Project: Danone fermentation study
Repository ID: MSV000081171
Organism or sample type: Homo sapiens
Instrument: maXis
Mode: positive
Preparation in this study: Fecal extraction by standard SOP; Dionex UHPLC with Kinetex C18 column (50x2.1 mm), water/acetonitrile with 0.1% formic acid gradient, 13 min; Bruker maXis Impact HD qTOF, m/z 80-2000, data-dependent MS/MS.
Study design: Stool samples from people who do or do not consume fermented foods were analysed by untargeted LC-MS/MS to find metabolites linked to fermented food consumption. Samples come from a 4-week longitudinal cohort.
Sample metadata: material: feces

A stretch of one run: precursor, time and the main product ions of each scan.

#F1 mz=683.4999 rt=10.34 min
**Large [over 20%]** 447.2931, 679.4634, 663.4520, 563.3787, 389.2500, 621.4181, 438.2887, 467.3082, 505.3333, 117.0909, 267.1806, 495.2679, 305.8720, 366.1397, 244.1674, 175.1325, 467.8115, 380.2480, 306.2101, 325.2195, 664.4625, 438.7925

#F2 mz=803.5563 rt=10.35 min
**Large [over 20%]** 803.5568, 801.5729
**Medium [5 to 20%]** 801.2313, 801.9058, 800.8848, 800.5586, 621.4197, 583.8943, 371.2362
**Small [up to 5%]** 795.5612, 229.1451, 496.3323, 363.9091, 81.0326, 687.1417, 467.3129, 679.4447, 699.9826, 583.3969, 175.1299, 554.3765, 801.4165

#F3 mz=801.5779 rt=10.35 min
**Large [over 20%]** 801.5756, 87.0442, 117.0925, 389.2552, 737.5014, 99.0808, 115.0766, 554.3781, 325.2186, 409.2710, 525.8489, 699.9923, 505.3413, 284.8657, 623.4631, 641.4434, 612.4013, 371.2521, 684.4741, 438.2792, 661.4445, 783.8925

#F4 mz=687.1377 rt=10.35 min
**Large [over 20%]** 687.1382, 685.4361
**Small [up to 5%]** 685.1523, 679.4641, 117.0903, 247.8287, 447.2915, 244.1652, 267.1770, 175.1325, 325.2209, 186.1243, 467.3093, 505.3347, 438.2850, 621.4219, 389.2500, 99.0801, 496.3324

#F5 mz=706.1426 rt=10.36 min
**Large [over 20%]** 365.1378, 706.1469, 686.7971, 687.1498
**Medium [5 to 20%]** 366.1377, 687.4701, 704.1486, 687.8062, 704.4775, 175.1309, 338.1142, 702.5138, 311.2971, 117.0905, 704.5530, 702.4797, 703.5244, 703.4891
**Small [up to 5%]** 437.7922

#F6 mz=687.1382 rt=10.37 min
**Large [over 20%]** 687.1376, 685.4367
**Medium [5 to 20%]** 685.1537
**Small [up to 5%]** 679.4653, 117.0906, 247.8312, 438.2876, 447.2933, 267.1767, 186.1245, 467.3117, 273.1870, 621.4175, 215.1448, 505.3321, 438.7924, 175.1323, 305.8714, 563.3760, 99.0808, 525.3477, 325.2216

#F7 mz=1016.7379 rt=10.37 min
**Large [over 20%]** 1016.7341, 795.5442, 737.5048, 853.5829, 621.4195, 679.4571, 563.3699
**Medium [5 to 20%]** 505.3361, 117.0920, 969.6686, 87.0422, 175.1316, 854.5966, 911.6349, 1013.7637, 99.0791, 796.5485, 1015.2103, 115.0730, 157.1232, 622.4218, 738.5042

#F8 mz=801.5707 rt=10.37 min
**Large [over 20%]** 801.5722, 467.3126, 175.1337, 389.2509, 800.0245, 87.0441, 81.0312, 737.5027, 554.8785, 795.5316, 687.1364, 380.2488, 795.9116, 203.1302, 233.1784, 267.1795, 496.3365, 363.9085, 306.2114, 99.0792, 799.9188, 496.8322

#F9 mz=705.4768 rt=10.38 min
**Large [over 20%]** 365.1358, 705.4773, 686.7977, 687.1429, 366.1384
**Medium [5 to 20%]** 687.4756, 702.5161, 337.1091, 247.8271, 244.1638
**Small [up to 5%]** 343.8949

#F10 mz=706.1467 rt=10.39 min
**Large [over 20%]** 365.1364, 706.1432, 687.4774, 686.8066
**Medium [5 to 20%]** 687.1391, 366.1357, 704.4886, 704.1650, 337.1040, 445.2780
**Small [up to 5%]** 703.8197

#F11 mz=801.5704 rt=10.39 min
**Large [over 20%]** 801.5688, 117.0908, 438.2867, 99.0812, 737.5122, 505.3385, 795.5430, 799.5728, 364.2492, 799.5287, 679.4498, 157.1052, 799.9194, 87.0417, 687.4885, 438.7953, 389.2427, 409.2669, 525.3564, 563.3726
**Medium [5 to 20%]** 554.3809, 467.3061

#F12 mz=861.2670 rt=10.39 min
**Large [over 20%]** 861.2628
**Medium [5 to 20%]** 859.2795, 859.6280, 803.2268, 467.3113, 802.8936, 858.6044, 857.6731, 858.6707, 803.5542, 859.7158, 175.1335, 583.3906
**Small [up to 5%]** 554.8708, 389.2708, 803.9014, 87.0434, 728.4895, 313.2000, 447.2943, 400.9728, 642.9614

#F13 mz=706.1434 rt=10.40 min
**Large [over 20%]** 365.1333, 706.1467, 687.1304
**Medium [5 to 20%]** 686.8112, 366.1364, 704.4830, 687.4743, 704.1652, 175.1328, 117.0918, 325.2200, 703.8283
**Small [up to 5%]** 703.7974, 379.7414, 200.1238

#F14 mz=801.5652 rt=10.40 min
**Large [over 20%]** 801.5760, 554.3704, 380.2420, 505.3340, 467.3103, 737.5086, 641.4354, 325.2192, 496.3315, 795.5630, 409.2632, 87.0442, 157.1004, 679.4556, 117.0910
**Medium [5 to 20%]** 621.4208, 738.5027, 795.8912, 496.8369, 796.5602, 215.1437, 383.2675

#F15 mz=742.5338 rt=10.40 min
**Large [over 20%]** 742.5364, 687.1381, 460.2782, 686.8040, 687.4641
**Medium [5 to 20%]** 461.2921, 337.1056, 338.1165, 738.7540, 87.0456, 738.5012, 687.8066, 83.0571, 688.4538, 431.3304, 610.9431, 685.4089, 307.7101, 738.4433, 233.1737, 739.6041, 355.1961

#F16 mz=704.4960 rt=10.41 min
**Large [over 20%]** 365.1349, 366.1373
**Medium [5 to 20%]** 87.0431, 686.7935, 371.2480, 702.5092, 337.1074, 81.0325, 687.4681, 687.1371, 175.1349, 701.5023
**Small [up to 5%]** 316.2081, 621.4139, 447.3072, 677.4325, 215.1488, 97.0641, 285.8477, 387.2337

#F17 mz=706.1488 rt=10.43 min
**Large [over 20%]** 706.1447, 365.1349, 687.1398
**Medium [5 to 20%]** 704.4903, 704.1507, 687.4693, 686.7994, 87.0438, 366.1364, 703.8121, 81.0304, 117.0925, 687.8104
**Small [up to 5%]** 702.4982, 702.9896, 680.4649, 99.0795, 325.2133, 679.4531, 703.5623, 229.1462, 703.9669

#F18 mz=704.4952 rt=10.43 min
**Large [over 20%]** 365.1373, 704.4921, 117.0907
**Medium [5 to 20%]** 366.1340, 389.2500, 87.0442, 81.0309, 525.3423, 686.7986, 687.1266, 363.9128, 305.8730, 244.1643, 229.1468, 344.9014, 186.1247, 175.1328, 383.9540, 687.4705, 679.4557, 438.2932, 680.4768

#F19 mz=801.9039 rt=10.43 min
**Large [over 20%]** 801.8973, 525.3520, 795.5497, 583.3909, 563.3741, 117.0918, 175.1341, 496.3303, 383.2618, 467.8082
**Medium [5 to 20%]** 363.9080, 101.0988, 680.4642, 305.8699, 612.4148, 735.4780, 467.3059, 796.5444, 554.3704, 351.2299, 438.7849, 621.4309

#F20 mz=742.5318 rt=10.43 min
**Large [over 20%]** 742.5344, 687.1373, 686.8114, 460.2797
**Medium [5 to 20%]** 687.4728, 461.2803, 738.8367, 403.2458, 200.1270, 739.4707, 687.8001, 688.1442, 739.5243, 99.0781, 739.2720, 738.7476, 721.1544, 687.5479, 316.2096, 337.1135, 585.3743, 329.1824

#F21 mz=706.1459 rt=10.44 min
**Large [over 20%]** 706.1484, 365.1349
**Medium [5 to 20%]** 703.8202, 366.1403, 687.1523, 704.1555, 687.4737, 704.4855, 87.0436, 186.1240, 117.0919
**Small [up to 5%]** 215.1456, 686.7966, 175.1374, 687.8175, 302.2050, 233.1732, 621.4088, 679.4618, 247.8307, 273.1869, 244.1649

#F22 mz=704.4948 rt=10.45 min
**Large [over 20%]** 365.1337, 704.4938, 366.1370, 702.4955, 87.0436
**Medium [5 to 20%]** 117.0886, 215.1508, 258.1665, 505.3419, 81.0314, 687.1459, 429.2789, 203.1289, 686.8149, 687.4673, 467.3158, 524.3483, 699.1652, 679.4658, 496.3212, 186.1296, 108.0824

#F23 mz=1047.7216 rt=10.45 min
**Large [over 20%]** 1047.7213
**Medium [5 to 20%]** 1045.7526, 1045.2332, 1044.7365, 1044.2267, 87.0455, 1024.2065
**Small [up to 5%]** 1018.7130, 1023.6937, 853.5873, 1019.2072, 81.0325, 737.5053, 1025.1985, 546.3602, 1024.6873, 1044.8367, 229.1396, 705.7972, 88.0511, 1025.8528, 337.0969

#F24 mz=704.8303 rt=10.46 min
**Large [over 20%]** 365.1364, 704.8294, 87.0440
**Medium [5 to 20%]** 117.0905, 366.1384, 101.0953, 702.5098, 81.0304, 389.2636, 525.8451, 215.1445, 244.1652, 186.1254, 99.0788, 679.4600, 496.3375, 703.1610, 687.1326, 176.1357, 661.4481, 438.2964, 445.2832

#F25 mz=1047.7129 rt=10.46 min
**Large [over 20%]** 1047.7174, 1044.7247
**Medium [5 to 20%]** 1045.2417, 1044.2247, 1045.7288, 87.0440
**Small [up to 5%]** 1019.2094, 1024.1995, 559.5161, 1023.6960, 1045.6187, 1025.1921, 117.0887, 1024.6934, 795.5490, 81.0301, 175.1291, 603.4249, 365.1296, 505.3253, 115.0768, 619.3972

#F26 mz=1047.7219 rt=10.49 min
**Large [over 20%]** 1047.7245
**Medium [5 to 20%]** 1045.2412, 1044.2251, 1044.7223, 1045.7554, 87.0414
**Small [up to 5%]** 1024.2159, 853.5793, 1018.6968, 679.4627, 1023.7085, 737.5002, 563.3787, 331.2119, 853.6320, 1002.4271, 1019.2191, 337.1035, 793.5141, 255.1540, 667.7943, 1044.3726

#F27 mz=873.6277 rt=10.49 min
**Large [over 20%]** 559.5159, 560.5252
**Medium [5 to 20%]** 337.1003, 87.0431, 871.1211, 338.1076, 561.5233

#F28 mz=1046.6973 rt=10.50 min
**Large [over 20%]** 1046.7085, 1044.7251
**Medium [5 to 20%]** 1044.2230, 87.0430, 505.3356, 563.3765
**Small [up to 5%]** 911.6241, 1024.7114, 853.5944, 81.0311, 1042.7434, 203.1283, 737.5060, 621.4056, 1023.7058, 1024.1978, 795.5363, 175.1320, 117.0879, 912.6157, 559.5203, 679.4650

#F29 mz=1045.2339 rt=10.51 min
**Large [over 20%]** 1045.2377, 87.0427, 1024.2119, 1023.6946, 1027.7017, 505.3472
**Medium [5 to 20%]** 796.5285, 911.6213, 417.2458, 1042.7582, 203.1317, 912.6287, 117.0917, 447.2879, 737.4991, 854.5687, 1042.2512, 1041.7450, 1024.6793, 1043.7179, 969.6620, 563.3611

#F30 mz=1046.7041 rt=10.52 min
**Large [over 20%]** 1046.7031, 1044.7258
**Medium [5 to 20%]** 1044.2301, 87.0432, 1023.6970, 853.5771, 1024.1892
**Small [up to 5%]** 563.3734, 911.6217, 795.5368, 1044.6674, 737.5020, 157.1000, 912.6359, 177.1183, 679.4485, 81.0307, 796.5471, 117.0905, 206.1365, 1044.9952, 447.2903
